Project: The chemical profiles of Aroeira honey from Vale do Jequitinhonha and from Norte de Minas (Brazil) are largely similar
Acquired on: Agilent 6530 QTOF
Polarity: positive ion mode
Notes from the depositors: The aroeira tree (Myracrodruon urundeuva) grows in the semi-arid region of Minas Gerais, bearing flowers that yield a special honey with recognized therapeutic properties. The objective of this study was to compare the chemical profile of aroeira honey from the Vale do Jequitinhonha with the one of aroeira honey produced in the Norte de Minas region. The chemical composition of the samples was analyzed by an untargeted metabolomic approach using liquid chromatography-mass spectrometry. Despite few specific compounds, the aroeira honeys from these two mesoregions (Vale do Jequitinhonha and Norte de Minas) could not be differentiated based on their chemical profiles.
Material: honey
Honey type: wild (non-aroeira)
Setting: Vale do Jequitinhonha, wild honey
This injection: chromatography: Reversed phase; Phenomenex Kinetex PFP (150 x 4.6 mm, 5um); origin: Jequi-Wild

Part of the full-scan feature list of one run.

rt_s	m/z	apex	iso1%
650	277.099	8.4e3	22
650	267.114	5.9e3	23
652	243.121	6.9e3	-
654	273.103	5.2e3	21
654	509.258	5.9e3	29
656	327.145	4.2e3	24
656	613.342	4.1e3	42
656	385.148	3.1e4	21
658	303.122	6.6e3	-
660	321.132	5.2e3	25
661	247.131	2.0e4	18
661	139.112	8.5e3	15
663	227.118	4.5e3	-
663	487.216	1.5e4	17
663	162.056	7.7e3	19
664	242.945	5.9e3	-
665	345.155	7.3e3	23
665	385.148	4.1e4	18
666	163.113	4.9e3	17
667	185.116	1.1e4	-
667	254.082	6.1e3	26
668	273.169	1.0e4	19
669	449.200	9.2e3	20
670	553.284	4.5e3	30
671	387.163	1.4e4	21
674	146.061	4.7e3	19
675	139.112	9.1e3	14
675	247.132	1.2e4	16
676	109.102	5.9e3	-
679	355.174	1.8e4	17
681	349.100	5.1e3	-
682	387.164	1.1e4	28
682	371.169	6.0e3	23
683	121.064	5.8e3	-
684	108.081	4.1e3	-
684	193.121	4.0e3	-
685	265.098	7.7e4	18
685	493.228	6.5e3	32
685	254.115	4.6e3	-
687	218.213	5.5e3	20
688	281.176	1.8e4	18
688	118.066	1.2e4	12
688	146.061	6.4e3	-
693	139.007	1.1e4	7
693	227.060	5.0e4	10
693	243.032	8.0e3	12
693	421.173	4.2e3	-
693	603.271	4.2e3	-
693	249.042	4.0e3	-
694	415.165	4.5e4	20
694	399.187	2.5e4	28
694	233.077	2.2e4	12
694	211.092	2.2e4	-
694	125.097	1.6e4	10
694	209.049	1.0e4	14
694	437.146	8.0e3	24
694	225.022	6.1e3	16
694	431.138	5.1e3	22
694	193.072	4.8e3	-
694	625.250	4.4e3	-
694	413.267	1.0e4	28
697	275.119	4.5e3	26
698	267.114	4.5e3	-
698	109.102	5.8e3	11
699	537.252	5.3e3	35
699	211.066	7.9e3	-
701	130.123	1.7e4	10
702	107.074	1.1e4	-
705	393.117	4.8e3	30
708	267.121	1.7e4	17
708	369.152	9.9e3	20
710	122.097	4.4e4	-
711	345.153	1.6e4	18
711	581.279	4.9e3	21
712	123.099	5.2e3	-
716	265.144	1.6e4	19
716	209.082	4.3e3	-
717	375.200	6.9e3	28
717	335.106	4.9e3	-
720	347.121	9.2e3	-
720	106.066	8.6e3	-
720	351.096	6.5e3	-
721	347.085	8.0e3	20
721	333.105	8.0e4	22
721	367.066	4.5e3	-
725	211.094	7.8e3	-
725	185.116	4.5e3	-
725	267.063	2.3e4	17
726	308.090	3.1e4	20
726	279.159	8.0e3	21
727	125.987	1.8e4	-
727	141.959	1.7e4	9
727	110.009	1.2e4	-
727	203.053	1.0e4	-
728	128.951	9.0e3	-
